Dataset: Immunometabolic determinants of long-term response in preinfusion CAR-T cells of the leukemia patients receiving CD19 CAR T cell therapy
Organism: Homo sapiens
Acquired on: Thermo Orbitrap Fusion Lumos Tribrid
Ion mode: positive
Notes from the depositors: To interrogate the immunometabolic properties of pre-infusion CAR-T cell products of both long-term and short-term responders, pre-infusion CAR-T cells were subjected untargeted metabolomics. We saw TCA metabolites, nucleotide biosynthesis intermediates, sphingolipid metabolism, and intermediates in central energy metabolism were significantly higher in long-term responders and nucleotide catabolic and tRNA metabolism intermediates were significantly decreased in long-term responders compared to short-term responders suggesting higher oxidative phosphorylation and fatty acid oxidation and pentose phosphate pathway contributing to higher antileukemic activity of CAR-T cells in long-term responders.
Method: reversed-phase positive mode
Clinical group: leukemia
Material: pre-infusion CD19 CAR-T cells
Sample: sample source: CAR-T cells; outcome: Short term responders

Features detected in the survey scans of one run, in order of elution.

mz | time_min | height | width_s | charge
163.075 | 8.94 | 4.2e5 | 5 | -
616.463 | 8.94 | 3.7e5 | 3 | 1
394.329 | 8.94 | 3.2e5 | 2 | -
214.217 | 8.94 | 3.0e5 | 3 | -
248.059 | 8.94 | 1.8e5 | 9 | -
372.347 | 8.94 | 1.6e5 | 3 | -
112.087 | 8.95 | 4.5e5 | 7 | -
429.089 | 8.95 | 3.6e5 | 3 | 1
572.437 | 8.96 | 3.4e5 | 5 | 1
178.286 | 8.97 | 5.0e5 | 7 | -
267.232 | 8.97 | 1.6e5 | 7 | -
484.385 | 8.99 | 6.6e5 | 3 | 1
528.411 | 8.99 | 5.5e5 | 3 | 1
277.180 | 8.99 | 2.9e5 | 3 | -
262.144 | 8.99 | 2.6e5 | 3 | -
110.071 | 9.00 | 1.2e6 | 2 | -
138.102 | 9.00 | 6.7e5 | 2 | -
165.077 | 9.00 | 3.2e5 | 3 | -
200.093 | 9.00 | 1.7e5 | 5 | -
421.233 | 9.01 | 2.8e5 | 3 | -
472.340 | 9.02 | 5.7e5 | 3 | -
440.358 | 9.02 | 5.5e5 | 3 | 1
299.162 | 9.02 | 4.1e5 | 3 | -
396.332 | 9.03 | 3.0e5 | 4 | 1
355.284 | 9.04 | 8.6e5 | 3 | -
395.277 | 9.04 | 7.7e5 | 3 | 1
130.134 | 9.04 | 2.5e5 | 17 | -
373.295 | 9.04 | 1.7e5 | 2 | -
139.988 | 9.05 | 1.0e6 | 7 | -
111.020 | 9.05 | 1.0e6 | 17 | -
158.961 | 9.05 | 3.6e5 | 6 | -
130.097 | 9.05 | 2.5e5 | 5 | -
335.279 | 9.05 | 2.3e5 | 3 | -
186.956 | 9.05 | 2.0e5 | 5 | -
291.253 | 9.06 | 2.4e5 | 3 | -
258.243 | 9.08 | 3.0e5 | 8 | -
226.098 | 9.08 | 1.7e5 | 3 | -
200.201 | 9.08 | 1.6e5 | 4 | -
776.580 | 9.09 | 4.8e5 | 5 | -
122.096 | 9.10 | 1.4e6 | 4 | -
213.167 | 9.10 | 3.1e5 | 19 | -
753.589 | 9.10 | 2.6e5 | 12 | -
284.241 | 9.10 | 2.2e5 | 8 | -
530.325 | 9.10 | 2.0e5 | 3 | -
270.251 | 9.10 | 1.9e5 | 4 | -
110.071 | 9.11 | 1.2e6 | 10 | -
179.093 | 9.11 | 1.0e6 | 4 | -
138.102 | 9.11 | 6.2e5 | 9 | -
178.283 | 9.11 | 4.9e5 | 3 | -
121.063 | 9.11 | 4.6e5 | 5 | -
197.103 | 9.11 | 4.3e5 | 4 | -
135.079 | 9.11 | 3.2e5 | 3 | -
175.098 | 9.11 | 2.7e5 | 4 | -
176.106 | 9.11 | 2.0e5 | 3 | -
131.118 | 9.12 | 6.1e5 | 94 | -
202.089 | 9.12 | 1.9e5 | 9 | -
258.225 | 9.14 | 2.2e5 | 3 | -
178.286 | 9.15 | 5.9e5 | 4 | -
149.023 | 9.15 | 5.6e5 | 5 | -
279.159 | 9.15 | 3.9e5 | 5 | -
223.988 | 9.15 | 2.8e5 | 24 | -
389.112 | 9.15 | 1.9e5 | 3 | -
139.988 | 9.18 | 1.1e6 | 4 | -
341.287 | 9.19 | 3.7e5 | 23 | -
357.282 | 9.19 | 2.5e5 | 24 | -
395.277 | 9.20 | 5.8e5 | 3 | 1
128.118 | 9.21 | 1.3e6 | 7 | -
354.410 | 9.21 | 1.2e6 | 3 | 1
112.087 | 9.21 | 1.1e6 | 6 | 1
755.540 | 9.21 | 4.5e5 | 6 | -
832.583 | 9.21 | 3.3e5 | 3 | -
802.536 | 9.21 | 3.2e5 | 3 | 1
801.583 | 9.21 | 2.5e5 | 4 | -
786.656 | 9.21 | 1.9e5 | 30 | -
796.583 | 9.21 | 1.9e5 | 9 | -
110.071 | 9.22 | 1.3e6 | 3 | -
368.425 | 9.23 | 3.0e5 | 4 | -
494.812 | 9.23 | 1.6e5 | 11 | -
124.052 | 9.24 | 7.0e5 | 15 | -
138.102 | 9.24 | 5.4e5 | 6 | -
800.616 | 9.24 | 2.2e5 | 20 | -
112.087 | 9.26 | 1.0e6 | 4 | -
337.274 | 9.26 | 1.7e5 | 8 | -
395.277 | 9.28 | 1.4e6 | 3 | 1
355.284 | 9.28 | 1.1e6 | 4 | 1
390.322 | 9.28 | 2.4e5 | 3 | -
674.505 | 9.28 | 1.7e5 | 3 | -
546.488 | 9.31 | 4.0e5 | 2 | -
365.287 | 9.31 | 3.8e5 | 26 | -
730.538 | 9.31 | 3.3e5 | 22 | -
630.479 | 9.31 | 3.0e5 | 2 | -
353.287 | 9.31 | 2.9e5 | 22 | -
650.439 | 9.31 | 2.8e5 | 16 | 1
383.298 | 9.31 | 2.5e5 | 14 | -
766.536 | 9.31 | 2.5e5 | 7 | 1
347.277 | 9.31 | 1.8e5 | 3 | -
339.271 | 9.32 | 1.3e6 | 27 | 1
178.285 | 9.32 | 8.2e5 | 3 | -
139.988 | 9.32 | 6.9e5 | 33 | -
586.453 | 9.32 | 3.5e5 | 3 | -
836.614 | 9.32 | 3.3e5 | 29 | -
438.298 | 9.32 | 2.6e5 | 3 | -
323.277 | 9.32 | 2.3e5 | 22 | -
245.249 | 9.32 | 2.2e5 | 3 | -
491.374 | 9.32 | 2.1e5 | 3 | -
722.508 | 9.32 | 1.8e5 | 4 | -
542.427 | 9.35 | 3.6e5 | 4 | -
678.477 | 9.35 | 1.7e5 | 6 | -
125.090 | 9.36 | 1.3e6 | 5 | -
498.400 | 9.36 | 4.7e5 | 3 | -
835.666 | 9.36 | 2.2e5 | 24 | -
838.631 | 9.36 | 1.9e5 | 20 | 1
837.618 | 9.36 | 1.6e5 | 21 | -
756.552 | 9.37 | 1.0e6 | 34 | -
808.582 | 9.37 | 9.9e5 | 26 | -
720.554 | 9.37 | 3.4e5 | 7 | -
720.590 | 9.37 | 3.2e5 | 7 | -
790.623 | 9.37 | 2.5e5 | 5 | -
701.560 | 9.37 | 2.3e5 | 14 | -
829.745 | 9.37 | 2.0e5 | 13 | -
818.639 | 9.37 | 1.8e5 | 30 | -
634.453 | 9.37 | 1.7e5 | 3 | -
244.246 | 9.38 | 1.3e6 | 21 | -
776.580 | 9.38 | 8.8e5 | 2 | 1
454.374 | 9.38 | 3.7e5 | 3 | -
284.240 | 9.38 | 3.5e5 | 2 | -
774.564 | 9.38 | 3.0e5 | 3 | -
837.681 | 9.38 | 2.2e5 | 12 | -
483.405 | 9.38 | 1.9e5 | 5 | -
302.251 | 9.38 | 1.8e5 | 5 | -
878.699 | 9.38 | 1.7e5 | 15 | 1
590.426 | 9.38 | 1.7e5 | 4 | -
136.087 | 9.40 | 8.3e5 | 16 | -
410.348 | 9.40 | 2.7e5 | 4 | -
339.289 | 9.42 | 2.3e5 | 5 | -
128.118 | 9.43 | 1.2e6 | 7 | 1
155.129 | 9.43 | 1.0e6 | 11 | 1
114.102 | 9.43 | 7.0e5 | 6 | -
129.102 | 9.43 | 6.6e5 | 43 | -
113.107 | 9.43 | 5.9e5 | 7 | -
494.812 | 9.43 | 2.8e5 | 7 | -
380.331 | 9.43 | 1.9e5 | 3 | -
138.102 | 9.44 | 8.5e5 | 8 | -
154.134 | 9.44 | 2.8e5 | 21 | -
142.134 | 9.44 | 1.7e5 | 22 | -
270.279 | 9.44 | 1.6e5 | 2 | -
178.284 | 9.46 | 8.0e5 | 2 | -
137.082 | 9.46 | 5.6e5 | 8 | -
179.093 | 9.47 | 1.3e6 | 7 | 1
135.079 | 9.47 | 4.2e5 | 5 | -
176.106 | 9.47 | 2.7e5 | 7 | -
149.095 | 9.47 | 2.2e5 | 9 | -
159.066 | 9.47 | 2.1e5 | 4 | -
214.109 | 9.47 | 1.7e5 | 5 | -
136.087 | 9.48 | 1.4e6 | 4 | 1
138.102 | 9.48 | 1.1e6 | 8 | -
200.093 | 9.48 | 4.4e5 | 4 | -
139.074 | 9.48 | 4.0e5 | 4 | -
218.103 | 9.48 | 2.4e5 | 3 | -
174.077 | 9.48 | 1.7e5 | 9 | -
688.521 | 9.50 | 2.8e5 | 5 | -
497.344 | 9.50 | 2.8e5 | 11 | -
742.538 | 9.50 | 2.3e5 | 6 | -
121.063 | 9.51 | 5.7e5 | 6 | -
125.084 | 9.51 | 3.4e5 | 8 | -
124.092 | 9.51 | 3.0e5 | 5 | -
160.074 | 9.51 | 1.9e5 | 7 | -
270.251 | 9.51 | 1.6e5 | 10 | -
520.395 | 9.51 | 2.3e5 | 5 | 2
496.340 | 9.54 | 1.2e6 | 11 | -
807.572 | 9.54 | 7.7e5 | 16 | -
178.285 | 9.54 | 7.4e5 | 2 | -
600.469 | 9.54 | 5.1e5 | 5 | 1
644.495 | 9.54 | 3.9e5 | 6 | 1
522.355 | 9.54 | 3.1e5 | 7 | -
854.569 | 9.54 | 2.5e5 | 13 | -
518.322 | 9.54 | 2.4e5 | 9 | -
828.551 | 9.54 | 2.0e5 | 10 | -
788.670 | 9.54 | 1.9e5 | 11 | -
768.589 | 9.54 | 1.8e5 | 17 | -
803.539 | 9.54 | 1.7e5 | 19 | -
556.442 | 9.58 | 4.9e5 | 6 | -
165.983 | 9.59 | 1.7e5 | 5 | -
380.337 | 9.60 | 1.1e6 | 5 | 1
479.355 | 9.60 | 1.0e6 | 22 | 1
512.416 | 9.60 | 9.5e5 | 4 | 1
178.285 | 9.60 | 7.6e5 | 3 | -
123.080 | 9.60 | 3.6e5 | 6 | -
882.492 | 9.60 | 2.7e5 | 10 | -
341.267 | 9.60 | 2.2e5 | 6 | -
768.551 | 9.60 | 2.0e5 | 8 | -
302.251 | 9.60 | 2.0e5 | 11 | -
123.117 | 9.60 | 2.0e5 | 10 | -
167.118 | 9.60 | 2.0e5 | 12 | -
862.165 | 9.60 | 1.8e5 | 14 | -
949.716 | 9.60 | 1.8e5 | 47 | -
612.183 | 9.60 | 1.7e5 | 10 | -
429.319 | 9.60 | 1.7e5 | 4 | -
731.543 | 9.60 | 1.7e5 | 4 | -
884.680 | 9.60 | 1.6e5 | 9 | -
688.521 | 9.61 | 2.2e5 | 3 | -
928.707 | 9.61 | 1.7e5 | 28 | -
336.311 | 9.62 | 4.0e5 | 6 | -
363.311 | 9.62 | 3.2e5 | 4 | -
239.149 | 9.62 | 1.7e5 | 8 | -
644.495 | 9.64 | 3.2e5 | 3 | -
428.337 | 9.65 | 2.9e5 | 4 | -
169.145 | 9.66 | 3.6e5 | 5 | -
139.123 | 9.66 | 2.3e5 | 10 | -
154.117 | 9.66 | 2.2e5 | 19 | -
193.145 | 9.66 | 2.0e5 | 45 | -
208.156 | 9.66 | 1.9e5 | 14 | -
124.052 | 9.67 | 4.8e5 | 12 | -
600.469 | 9.67 | 4.6e5 | 3 | -
550.629 | 9.68 | 6.9e5 | 6 | 1
556.442 | 9.68 | 4.6e5 | 3 | -
445.120 | 9.71 | 1.5e6 | 3 | 1
299.062 | 9.71 | 1.4e6 | 3 | 1
480.157 | 9.71 | 1.1e6 | 3 | 1
248.059 | 9.71 | 1.0e6 | 3 | -
281.051 | 9.71 | 9.2e5 | 3 | -
322.078 | 9.71 | 6.0e5 | 3 | 1
512.416 | 9.71 | 5.4e5 | 4 | -
149.045 | 9.71 | 4.1e5 | 4 | -
549.416 | 9.71 | 3.3e5 | 6 | 2
224.063 | 9.71 | 3.2e5 | 3 | -
167.055 | 9.71 | 2.9e5 | 3 | -
225.061 | 9.71 | 2.5e5 | 3 | -
485.112 | 9.71 | 2.4e5 | 2 | -
429.089 | 9.72 | 4.1e5 | 5 | 1
242.248 | 9.72 | 3.7e5 | 6 | -
376.319 | 9.74 | 4.0e5 | 4 | 1
319.300 | 9.74 | 2.9e5 | 4 | -
228.196 | 9.75 | 1.9e5 | 7 | -
135.079 | 9.75 | 4.1e5 | 8 | -
124.091 | 9.75 | 2.1e5 | 6 | -
160.074 | 9.75 | 1.7e5 | 11 | -
363.310 | 9.75 | 1.6e5 | 3 | -
839.647 | 9.75 | 1.6e5 | 15 | 2
128.082 | 9.76 | 1.0e6 | 2 | -
167.129 | 9.76 | 8.4e5 | 22 | -
139.098 | 9.76 | 6.7e5 | 2 | -
154.097 | 9.76 | 6.7e5 | 7 | -
127.086 | 9.76 | 6.4e5 | 175 | -
170.092 | 9.76 | 5.9e5 | 2 | -
206.140 | 9.76 | 5.5e5 | 2 | -
142.097 | 9.76 | 5.2e5 | 28 | -
180.124 | 9.76 | 4.7e5 | 13 | -
164.093 | 9.76 | 4.2e5 | 2 | -
195.088 | 9.76 | 3.9e5 | 4 | -
203.104 | 9.76 | 3.2e5 | 4 | -
193.108 | 9.76 | 3.2e5 | 6 | -
152.101 | 9.76 | 2.8e5 | 12 | -
156.113 | 9.76 | 2.6e5 | 3 | -
674.463 | 9.76 | 2.4e5 | 2 | -
183.124 | 9.76 | 2.1e5 | 39 | -
155.093 | 9.76 | 2.0e5 | 10 | -
222.135 | 9.76 | 1.9e5 | 4 | -
178.283 | 9.80 | 4.1e5 | 5 | -
548.301 | 9.80 | 2.7e5 | 4 | -
531.274 | 9.81 | 1.2e6 | 4 | 1
682.363 | 9.81 | 9.3e5 | 3 | 1
115.123 | 9.81 | 7.0e5 | 32 | -
284.240 | 9.81 | 6.2e5 | 3 | -
975.460 | 9.81 | 4.6e5 | 2 | -
123.080 | 9.81 | 3.8e5 | 7 | -
604.364 | 9.81 | 1.8e5 | 3 | -
119.085 | 9.81 | 1.6e5 | 12 | -
311.294 | 9.81 | 1.6e5 | 6 | -
581.243 | 9.82 | 1.2e6 | 3 | 1
1290.628 | 9.82 | 1.0e6 | 2 | 1
972.480 | 9.82 | 9.6e5 | 2 | 2
680.347 | 9.82 | 7.9e5 | 3 | -
1291.130 | 9.82 | 5.5e5 | 2 | 2
767.380 | 9.82 | 3.0e5 | 4 | -
269.100 | 9.83 | 5.6e5 | 5 | -
202.089 | 9.83 | 2.0e5 | 6 | -
228.232 | 9.84 | 1.4e6 | 6 | 1
335.295 | 9.84 | 7.6e5 | 4 | 1
374.303 | 9.84 | 4.7e5 | 3 | -
670.468 | 9.84 | 3.1e5 | 5 | 1
576.411 | 9.84 | 2.1e5 | 6 | -
425.411 | 9.84 | 1.6e5 | 3 | -
427.303 | 9.85 | 2.5e5 | 3 | -
410.374 | 9.85 | 1.9e5 | 3 | -
806.569 | 9.86 | 1.4e6 | 3 | -
614.484 | 9.86 | 7.5e5 | 6 | 1
658.510 | 9.86 | 6.6e5 | 4 | 1
702.536 | 9.86 | 4.7e5 | 5 | 1
750.543 | 9.86 | 4.5e5 | 31 | 1
653.442 | 9.86 | 4.0e5 | 4 | 1
509.366 | 9.86 | 2.4e5 | 26 | -
950.218 | 9.86 | 2.3e5 | 6 | -
817.706 | 9.86 | 2.2e5 | 5 | -
908.787 | 9.86 | 1.9e5 | 6 | -
882.492 | 9.86 | 1.9e5 | 9 | -
838.633 | 9.86 | 1.8e5 | 3 | -
1072.306 | 9.86 | 1.7e5 | 10 | -
780.229 | 9.86 | 1.6e5 | 24 | -
310.115 | 9.86 | 1.6e5 | 7 | -
768.551 | 9.86 | 1.6e5 | 8 | -
137.082 | 9.86 | 9.7e5 | 5 | -
134.071 | 9.87 | 7.9e5 | 3 | -
200.093 | 9.87 | 5.4e5 | 3 | -
139.086 | 9.87 | 5.3e5 | 146 | -
152.118 | 9.87 | 5.2e5 | 18 | -
179.129 | 9.87 | 5.1e5 | 4 | -
191.129 | 9.87 | 3.5e5 | 18 | -
166.134 | 9.87 | 1.8e5 | 7 | -
153.077 | 9.87 | 1.7e5 | 24 | -
112.018 | 9.87 | 1.6e5 | 5 | -
177.077 | 9.88 | 2.6e5 | 11 | -
218.104 | 9.88 | 2.1e5 | 7 | -
139.106 | 9.88 | 1.6e5 | 11 | -
232.156 | 9.88 | 1.6e5 | 23 | -
578.939 | 9.89 | 3.3e5 | 7 | -
570.458 | 9.90 | 8.6e5 | 6 | 1
178.285 | 9.90 | 6.9e5 | 3 | -
124.052 | 9.90 | 4.4e5 | 4 | -
906.773 | 9.90 | 1.8e5 | 15 | -
884.680 | 9.90 | 1.7e5 | 12 | -
906.693 | 9.90 | 1.7e5 | 27 | -
357.282 | 9.90 | 1.6e5 | 30 | -
482.405 | 9.92 | 1.4e6 | 6 | 1
526.432 | 9.92 | 1.2e6 | 5 | 1
578.437 | 9.92 | 4.8e5 | 6 | -
905.690 | 9.93 | 2.6e5 | 30 | -
164.082 | 9.93 | 2.0e5 | 11 | -
201.113 | 9.93 | 1.8e5 | 6 | -
464.358 | 9.94 | 4.2e5 | 3 | -
394.353 | 9.95 | 1.1e6 | 5 | 1
443.335 | 9.95 | 5.8e5 | 3 | -
399.308 | 9.95 | 5.3e5 | 2 | -
355.282 | 9.95 | 5.2e5 | 3 | -
377.326 | 9.95 | 2.6e5 | 6 | -
239.149 | 9.95 | 2.0e5 | 7 | -
130.159 | 9.96 | 1.2e6 | 71 | -
178.283 | 9.96 | 5.8e5 | 4 | -
350.327 | 9.96 | 4.9e5 | 5 | 1
195.123 | 9.96 | 4.7e5 | 12 | -
124.052 | 9.96 | 4.5e5 | 3 | -
113.107 | 9.96 | 6.0e5 | 47 | -
242.248 | 9.96 | 4.0e5 | 3 | -
387.311 | 9.97 | 1.3e6 | 3 | 1
313.274 | 9.97 | 4.7e5 | 3 | -
422.348 | 9.97 | 2.8e5 | 3 | 1
128.118 | 9.98 | 1.3e6 | 7 | -
150.103 | 9.98 | 1.3e6 | 19 | -
169.108 | 9.98 | 1.1e6 | 2 | -
140.118 | 9.98 | 7.1e5 | 8 | -
114.102 | 9.98 | 6.0e5 | 2 | -
139.098 | 9.98 | 5.2e5 | 3 | -
194.140 | 9.98 | 4.9e5 | 7 | -
125.107 | 9.98 | 4.0e5 | 44 | -
181.145 | 9.98 | 2.8e5 | 18 | -
220.156 | 9.98 | 2.0e5 | 23 | -
127.106 | 9.98 | 1.8e5 | 17 | -
123.079 | 9.99 | 1.4e6 | 3 | -
179.093 | 9.99 | 1.3e6 | 5 | -
181.108 | 9.99 | 5.4e5 | 12 | -
139.074 | 9.99 | 4.5e5 | 4 | -
183.088 | 9.99 | 3.5e5 | 12 | -
149.095 | 9.99 | 3.0e5 | 4 | -
683.347 | 10.02 | 1.8e5 | 2 | -
178.285 | 10.03 | 6.1e5 | 2 | -
910.807 | 10.04 | 6.3e5 | 6 | -
881.800 | 10.04 | 4.6e5 | 7 | -
381.336 | 10.04 | 3.0e5 | 4 | -
927.703 | 10.04 | 2.7e5 | 8 | 1
938.802 | 10.04 | 2.6e5 | 4 | -
862.166 | 10.04 | 2.1e5 | 13 | -
883.815 | 10.04 | 2.1e5 | 10 | -
720.590 | 10.04 | 1.9e5 | 10 | -
430.089 | 10.04 | 1.8e5 | 10 | -
882.491 | 10.04 | 1.7e5 | 3 | -
836.614 | 10.04 | 1.7e5 | 4 | -
1226.806 | 10.04 | 1.6e5 | 5 | -
620.533 | 10.04 | 1.6e5 | 5 | -
258.146 | 10.05 | 2.0e5 | 9 | -
219.135 | 10.05 | 3.1e5 | 31 | -
137.082 | 10.06 | 1.3e6 | 12 | -
176.093 | 10.06 | 1.1e6 | 10 | -
178.109 | 10.06 | 1.1e6 | 15 | -
128.082 | 10.06 | 1.0e6 | 3 | -
170.092 | 10.06 | 7.1e5 | 3 | -
169.108 | 10.06 | 6.9e5 | 3 | -
156.077 | 10.06 | 5.7e5 | 3 | -
139.098 | 10.06 | 5.2e5 | 8 | -
195.088 | 10.06 | 4.8e5 | 3 | -
203.104 | 10.06 | 4.0e5 | 8 | -
123.067 | 10.06 | 3.4e5 | 8 | -
168.113 | 10.06 | 2.5e5 | 28 | -
433.351 | 10.06 | 2.3e5 | 7 | -
183.124 | 10.06 | 2.3e5 | 8 | -
242.115 | 10.06 | 2.2e5 | 15 | -
144.077 | 10.06 | 2.2e5 | 8 | -
194.104 | 10.06 | 2.1e5 | 7 | -
244.131 | 10.06 | 2.1e5 | 10 | -
184.108 | 10.06 | 2.1e5 | 5 | -
607.458 | 10.07 | 5.3e5 | 6 | 2
